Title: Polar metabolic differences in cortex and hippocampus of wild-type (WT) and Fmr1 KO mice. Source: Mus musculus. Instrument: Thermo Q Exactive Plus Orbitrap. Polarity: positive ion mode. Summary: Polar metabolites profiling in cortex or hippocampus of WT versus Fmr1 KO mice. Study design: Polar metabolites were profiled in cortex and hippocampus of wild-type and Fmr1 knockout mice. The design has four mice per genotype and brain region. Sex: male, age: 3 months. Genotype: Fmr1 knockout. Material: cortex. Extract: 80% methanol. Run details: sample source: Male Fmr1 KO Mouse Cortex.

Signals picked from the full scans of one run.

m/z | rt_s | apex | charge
85.029 | 274 | 1.6e5 | -
161.096 | 274 | 9.5e4 | -
138.068 | 274 | 6.7e4 | -
92.058 | 274 | 6.6e4 | -
98.060 | 274 | 6.2e4 | -
115.073 | 274 | 5.2e4 | -
246.114 | 276 | 3.2e5 | -
221.116 | 276 | 1.8e5 | -
167.045 | 276 | 1.5e5 | -
246.153 | 276 | 1.1e5 | -
219.174 | 276 | 7.4e4 | -
98.072 | 276 | 6.5e4 | -
201.123 | 276 | 5.9e4 | -
119.086 | 277 | 5.2e5 | -
114.062 | 277 | 2.7e5 | -
346.161 | 277 | 9.6e4 | -
152.057 | 277 | 8.6e4 | -
461.210 | 277 | 3.8e4 | -
86.061 | 278 | 5.6e5 | -
251.069 | 278 | 2.6e5 | -
176.038 | 278 | 2.3e5 | -
217.118 | 278 | 2.2e5 | -
324.092 | 278 | 2.0e5 | -
159.065 | 278 | 1.3e5 | -
296.127 | 278 | 5.9e4 | -
175.131 | 278 | 5.0e4 | -
323.095 | 278 | 4.8e4 | -
114.105 | 278 | 4.3e4 | -
90.055 | 280 | 5.8e5 | -
181.064 | 280 | 1.5e5 | -
333.177 | 280 | 1.2e5 | -
176.092 | 280 | 1.1e5 | -
369.149 | 280 | 8.3e4 | -
147.065 | 280 | 8.3e4 | -
366.151 | 280 | 7.7e4 | -
275.075 | 280 | 7.6e4 | -
172.080 | 280 | 7.6e4 | -
258.074 | 281 | 3.3e5 | -
220.129 | 281 | 2.9e5 | -
136.048 | 281 | 1.7e5 | -
178.053 | 281 | 8.9e4 | -
232.169 | 281 | 7.2e4 | -
300.277 | 281 | 7.2e4 | -
146.118 | 281 | 7.1e4 | -
451.204 | 281 | 5.9e4 | -
115.063 | 283 | 5.5e5 | -
90.092 | 283 | 3.8e5 | -
85.029 | 283 | 1.9e5 | -
174.112 | 283 | 1.0e5 | -
86.072 | 283 | 9.8e4 | -
228.123 | 283 | 8.6e4 | -
233.059 | 283 | 7.0e4 | -
130.123 | 283 | 6.3e4 | -
157.097 | 283 | 6.2e4 | -
134.118 | 283 | 5.6e4 | -
163.075 | 283 | 5.2e4 | -
227.125 | 284 | 5.6e5 | 1
183.186 | 284 | 5.3e5 | -
243.186 | 284 | 3.3e5 | -
172.112 | 284 | 3.3e5 | -
203.111 | 284 | 2.3e5 | -
129.048 | 284 | 2.0e5 | -
137.107 | 284 | 1.7e5 | -
112.095 | 284 | 1.7e5 | -
125.107 | 284 | 1.6e5 | -
530.529 | 284 | 1.5e5 | -
428.275 | 284 | 1.1e5 | -
784.398 | 284 | 1.0e5 | -
714.325 | 284 | 9.3e4 | -
235.075 | 284 | 8.4e4 | -
333.109 | 284 | 7.9e4 | -
316.284 | 284 | 7.5e4 | -
200.092 | 284 | 6.7e4 | -
261.121 | 284 | 6.4e4 | -
114.070 | 286 | 2.6e5 | -
325.154 | 286 | 1.8e5 | -
114.078 | 286 | 1.2e5 | -
114.073 | 286 | 1.0e5 | -
368.142 | 286 | 8.9e4 | -
220.151 | 286 | 6.1e4 | -
289.025 | 286 | 5.8e4 | -
166.078 | 287 | 1.8e5 | -
120.076 | 287 | 1.8e5 | -
105.070 | 287 | 7.6e4 | -
210.050 | 289 | 1.5e5 | -
212.084 | 289 | 1.3e5 | -
83.050 | 289 | 7.6e4 | -
317.181 | 289 | 7.2e4 | -
180.102 | 289 | 7.0e4 | -
149.060 | 290 | 4.5e5 | -
226.082 | 290 | 1.7e5 | -
273.051 | 290 | 1.5e5 | -
231.170 | 290 | 1.3e5 | -
182.048 | 290 | 1.2e5 | -
204.087 | 290 | 1.1e5 | -
102.047 | 290 | 9.4e4 | -
502.334 | 290 | 8.8e4 | -
120.094 | 290 | 8.6e4 | -
166.108 | 290 | 8.4e4 | -
166.096 | 290 | 7.8e4 | -
131.049 | 291 | 5.8e5 | -
144.066 | 291 | 3.9e5 | -
175.108 | 291 | 2.5e5 | -
181.053 | 291 | 2.2e5 | -
167.083 | 291 | 1.5e5 | -
190.014 | 291 | 1.3e5 | -
213.094 | 291 | 1.2e5 | -
93.070 | 291 | 1.2e5 | -
252.048 | 291 | 1.1e5 | -
163.042 | 291 | 8.9e4 | -
371.032 | 291 | 8.8e4 | -
478.146 | 291 | 8.5e4 | -
268.127 | 291 | 7.3e4 | -
192.102 | 291 | 7.1e4 | -
79.055 | 291 | 7.1e4 | -
168.032 | 291 | 6.8e4 | -
213.123 | 291 | 6.3e4 | -
121.065 | 291 | 6.0e4 | -
131.086 | 293 | 5.5e5 | -
276.180 | 293 | 2.7e5 | -
652.429 | 293 | 2.4e5 | -
456.065 | 293 | 2.2e5 | -
227.970 | 293 | 1.9e5 | -
121.078 | 293 | 1.8e5 | -
283.140 | 293 | 1.7e5 | -
283.129 | 293 | 1.4e5 | -
585.302 | 293 | 1.2e5 | -
190.086 | 293 | 1.1e5 | -
374.105 | 293 | 1.0e5 | -
144.081 | 293 | 7.7e4 | -
479.051 | 293 | 6.9e4 | -
267.058 | 294 | 5.0e5 | -
107.049 | 294 | 3.6e5 | -
245.077 | 294 | 3.2e5 | -
255.145 | 294 | 2.8e5 | -
298.114 | 294 | 2.1e5 | -
652.298 | 294 | 1.8e5 | -
126.022 | 294 | 1.6e5 | -
497.132 | 294 | 9.8e4 | -
271.143 | 294 | 7.9e4 | -
148.076 | 294 | 6.5e4 | -
302.134 | 294 | 5.1e4 | -
688.155 | 296 | 2.7e5 | -
211.996 | 296 | 2.6e5 | -
308.091 | 296 | 2.0e5 | -
227.139 | 296 | 1.8e5 | -
519.114 | 296 | 1.7e5 | -
203.103 | 296 | 1.4e5 | -
193.095 | 296 | 1.3e5 | -
458.308 | 296 | 1.1e5 | -
454.119 | 296 | 1.0e5 | -
89.071 | 296 | 9.0e4 | -
186.076 | 296 | 8.7e4 | -
96.008 | 296 | 7.8e4 | -
339.163 | 296 | 6.9e4 | -
109.076 | 296 | 6.3e4 | -
138.055 | 297 | 3.8e5 | -
132.066 | 297 | 2.9e5 | -
246.145 | 297 | 2.7e5 | -
784.733 | 297 | 1.3e5 | -
269.074 | 297 | 1.0e5 | -
449.009 | 297 | 1.0e5 | -
383.217 | 297 | 8.3e4 | -
215.094 | 297 | 7.9e4 | -
142.123 | 297 | 6.4e4 | -
749.992 | 299 | 2.1e5 | -
533.110 | 299 | 1.2e5 | -
551.318 | 299 | 7.5e4 | -
330.072 | 299 | 7.3e4 | -
352.123 | 299 | 6.1e4 | -
253.118 | 299 | 5.8e4 | -
239.970 | 299 | 5.4e4 | -
302.124 | 300 | 5.7e5 | -
301.139 | 300 | 1.4e5 | -
112.076 | 300 | 1.1e5 | -
334.113 | 300 | 7.7e4 | -
362.086 | 302 | 1.1e5 | -
156.077 | 302 | 8.2e4 | -
468.065 | 302 | 8.0e4 | -
128.107 | 302 | 5.8e4 | -
114.055 | 303 | 5.4e5 | -
119.086 | 303 | 4.9e5 | -
122.081 | 303 | 3.0e5 | -
714.183 | 303 | 1.4e5 | -
174.076 | 303 | 1.4e5 | -
202.014 | 303 | 1.4e5 | -
430.302 | 303 | 1.2e5 | -
365.207 | 303 | 1.0e5 | -
305.014 | 303 | 7.6e4 | -
154.086 | 303 | 6.7e4 | -
142.063 | 303 | 5.6e4 | -
86.061 | 304 | 5.8e5 | -
148.090 | 304 | 2.9e5 | -
625.203 | 304 | 1.5e5 | -
140.071 | 304 | 1.0e5 | -
200.128 | 304 | 5.4e4 | -
137.039 | 306 | 4.7e5 | -
148.089 | 306 | 1.8e5 | -
289.040 | 306 | 1.7e5 | -
750.040 | 306 | 1.4e5 | -
122.097 | 306 | 7.1e4 | -
139.098 | 307 | 3.9e5 | -
129.102 | 307 | 2.6e5 | -
714.373 | 307 | 1.9e5 | -
240.109 | 307 | 1.5e5 | -
330.059 | 307 | 1.4e5 | -
401.250 | 307 | 1.1e5 | -
279.101 | 307 | 8.8e4 | -
95.086 | 307 | 5.5e4 | -
652.255 | 309 | 4.7e5 | -
149.103 | 309 | 1.7e5 | -
269.124 | 309 | 1.6e5 | -
364.136 | 309 | 1.3e5 | -
148.115 | 309 | 1.1e5 | -
250.079 | 309 | 5.3e4 | -
119.035 | 310 | 5.5e5 | -
110.035 | 310 | 5.1e5 | -
652.300 | 310 | 2.1e5 | -
296.069 | 310 | 1.8e5 | -
127.123 | 310 | 1.7e5 | -
139.061 | 310 | 7.3e4 | -
105.074 | 310 | 6.8e4 | -
119.086 | 312 | 4.7e5 | -
228.098 | 312 | 4.4e5 | -
652.386 | 312 | 4.3e5 | -
148.091 | 312 | 4.1e5 | -
94.040 | 312 | 2.5e5 | -
177.000 | 312 | 1.8e5 | -
120.066 | 312 | 1.4e5 | -
233.113 | 312 | 1.2e5 | -
208.098 | 312 | 1.0e5 | -
188.092 | 312 | 8.1e4 | -
148.038 | 312 | 6.5e4 | -
625.078 | 313 | 3.6e5 | -
273.084 | 313 | 2.7e5 | -
149.094 | 313 | 2.7e5 | -
750.093 | 313 | 2.6e5 | -
120.102 | 313 | 1.2e5 | -
833.320 | 313 | 1.1e5 | -
131.118 | 313 | 1.0e5 | -
120.019 | 313 | 8.4e4 | -
652.210 | 314 | 4.5e5 | -
681.858 | 314 | 2.9e5 | -
169.097 | 314 | 1.9e5 | -
192.060 | 314 | 1.8e5 | -
455.188 | 314 | 1.0e5 | -
119.035 | 316 | 5.5e5 | -
74.061 | 316 | 3.5e5 | -
137.063 | 316 | 3.4e5 | -
205.119 | 316 | 3.3e5 | -
137.035 | 316 | 2.3e5 | -
152.071 | 316 | 2.3e5 | -
160.025 | 316 | 1.8e5 | -
183.107 | 316 | 1.6e5 | -
209.092 | 316 | 8.1e4 | -
244.174 | 316 | 8.0e4 | -
162.080 | 316 | 7.9e4 | -
146.027 | 316 | 6.0e4 | -
144.982 | 317 | 4.4e5 | -
625.245 | 317 | 4.4e5 | -
652.169 | 317 | 2.8e5 | -
750.043 | 317 | 2.5e5 | -
183.074 | 317 | 8.6e4 | -
154.086 | 319 | 6.7e4 | -
681.949 | 320 | 5.5e5 | -
682.085 | 320 | 3.2e5 | -
682.040 | 320 | 2.9e5 | -
714.280 | 320 | 2.7e5 | -
181.010 | 320 | 2.1e5 | -
74.024 | 320 | 8.1e4 | -
107.071 | 320 | 7.2e4 | -
243.170 | 322 | 3.9e5 | -
204.151 | 322 | 2.5e5 | -
258.108 | 322 | 9.2e4 | -
171.138 | 322 | 8.9e4 | -
142.122 | 322 | 7.3e4 | -
113.060 | 322 | 6.3e4 | -
205.120 | 323 | 4.8e5 | -
714.134 | 323 | 1.9e5 | -
176.066 | 323 | 6.8e4 | -
145.049 | 324 | 5.7e5 | -
714.325 | 324 | 3.3e5 | -
118.080 | 326 | 1.4e5 | -
112.095 | 326 | 7.6e4 | -
133.100 | 326 | 5.5e4 | -
652.212 | 327 | 3.3e5 | -
241.079 | 327 | 3.1e5 | -
682.175 | 327 | 2.4e5 | -
416.177 | 327 | 2.0e5 | -
749.993 | 329 | 1.9e5 | -
243.185 | 329 | 1.5e5 | -
143.118 | 329 | 9.6e4 | -
710.136 | 329 | 6.8e4 | -
116.071 | 330 | 5.2e5 | -
204.153 | 330 | 4.5e5 | -
204.092 | 330 | 3.1e5 | -
328.096 | 330 | 1.4e5 | -
140.011 | 330 | 6.0e4 | -
104.107 | 332 | 6.1e5 | -
204.107 | 332 | 4.1e5 | -
207.130 | 332 | 1.9e5 | -
186.113 | 332 | 1.1e5 | -
121.072 | 332 | 1.1e5 | -
143.154 | 332 | 1.0e5 | -
171.100 | 332 | 1.0e5 | -
167.154 | 332 | 8.5e4 | -
84.045 | 333 | 5.8e5 | -
750.042 | 333 | 2.2e5 | -
96.045 | 334 | 7.4e4 | -
178.036 | 334 | 7.3e4 | -
191.164 | 334 | 5.6e4 | -
76.076 | 336 | 3.7e5 | -
750.192 | 336 | 3.7e5 | -
789.254 | 336 | 1.6e5 | -
162.072 | 336 | 7.7e4 | -
714.375 | 337 | 3.9e5 | -
714.279 | 337 | 3.3e5 | -
204.142 | 337 | 3.0e5 | -
502.157 | 337 | 3.0e5 | -
204.099 | 337 | 2.3e5 | -
116.071 | 339 | 6.4e5 | -
430.157 | 339 | 1.5e5 | -
321.202 | 339 | 1.4e5 | -
204.175 | 339 | 7.2e4 | -
137.053 | 340 | 6.5e5 | -
652.299 | 340 | 5.8e5 | -
382.146 | 340 | 2.4e5 | -
324.216 | 340 | 7.9e4 | -
393.168 | 340 | 7.8e4 | -
652.474 | 342 | 4.5e5 | -
789.412 | 342 | 2.6e5 | -
789.570 | 342 | 2.5e5 | -
313.052 | 342 | 1.8e5 | -
509.160 | 342 | 1.7e5 | -
110.072 | 342 | 1.5e5 | -
233.113 | 342 | 1.4e5 | -
539.173 | 342 | 1.3e5 | -
625.413 | 343 | 4.7e5 | -
681.904 | 343 | 3.9e5 | -
749.892 | 343 | 2.7e5 | -
372.151 | 343 | 1.9e5 | -
106.087 | 343 | 1.4e5 | -
310.176 | 343 | 1.0e5 | -
82.014 | 343 | 8.0e4 | -
625.162 | 344 | 5.4e5 | -
118.091 | 344 | 5.3e5 | -
625.245 | 344 | 3.2e5 | -
212.091 | 344 | 2.1e5 | -
359.103 | 344 | 1.3e5 | -
307.053 | 344 | 9.2e4 | -
625.204 | 346 | 4.5e5 | -
652.342 | 346 | 4.3e5 | -
328.136 | 346 | 3.6e5 | -
652.167 | 346 | 3.5e5 | -
576.128 | 346 | 3.0e5 | -
239.106 | 346 | 1.7e5 | -
152.057 | 346 | 1.5e5 | -
202.071 | 346 | 1.2e5 | -
567.136 | 346 | 1.1e5 | -
156.042 | 347 | 4.4e5 | -
184.064 | 347 | 3.4e5 | -
652.430 | 347 | 3.3e5 | -
714.518 | 347 | 3.1e5 | -
789.465 | 347 | 2.9e5 | -
141.139 | 347 | 2.6e5 | -
342.177 | 347 | 2.4e5 | -
137.058 | 347 | 2.2e5 | -
789.359 | 347 | 2.1e5 | -
235.165 | 347 | 2.0e5 | -
94.040 | 347 | 1.9e5 | -
220.101 | 347 | 1.6e5 | -
174.113 | 347 | 1.4e5 | -
359.240 | 347 | 1.1e5 | -
119.093 | 347 | 9.8e4 | -
270.085 | 349 | 3.0e5 | -
136.994 | 349 | 2.2e5 | -
373.061 | 349 | 1.2e5 | -
545.154 | 349 | 1.2e5 | -
275.160 | 349 | 1.1e5 | -
293.074 | 349 | 1.0e5 | -
156.077 | 349 | 9.2e4 | -
144.982 | 350 | 4.7e5 | -
119.083 | 350 | 3.2e5 | -
750.043 | 350 | 2.6e5 | -
600.237 | 350 | 1.9e5 | -
157.134 | 350 | 1.3e5 | -
443.152 | 350 | 1.1e5 | -
105.056 | 350 | 1.0e5 | -
85.048 | 350 | 9.5e4 | -
175.071 | 352 | 5.1e5 | -
681.721 | 352 | 3.0e5 | -
542.329 | 352 | 2.7e5 | -
479.149 | 352 | 2.6e5 | -
789.518 | 352 | 2.3e5 | -
81.045 | 352 | 2.0e5 | -
713.708 | 352 | 1.8e5 | -
214.099 | 352 | 1.5e5 | -
168.069 | 352 | 1.4e5 | -
171.100 | 352 | 1.3e5 | -
137.053 | 353 | 5.8e5 | -
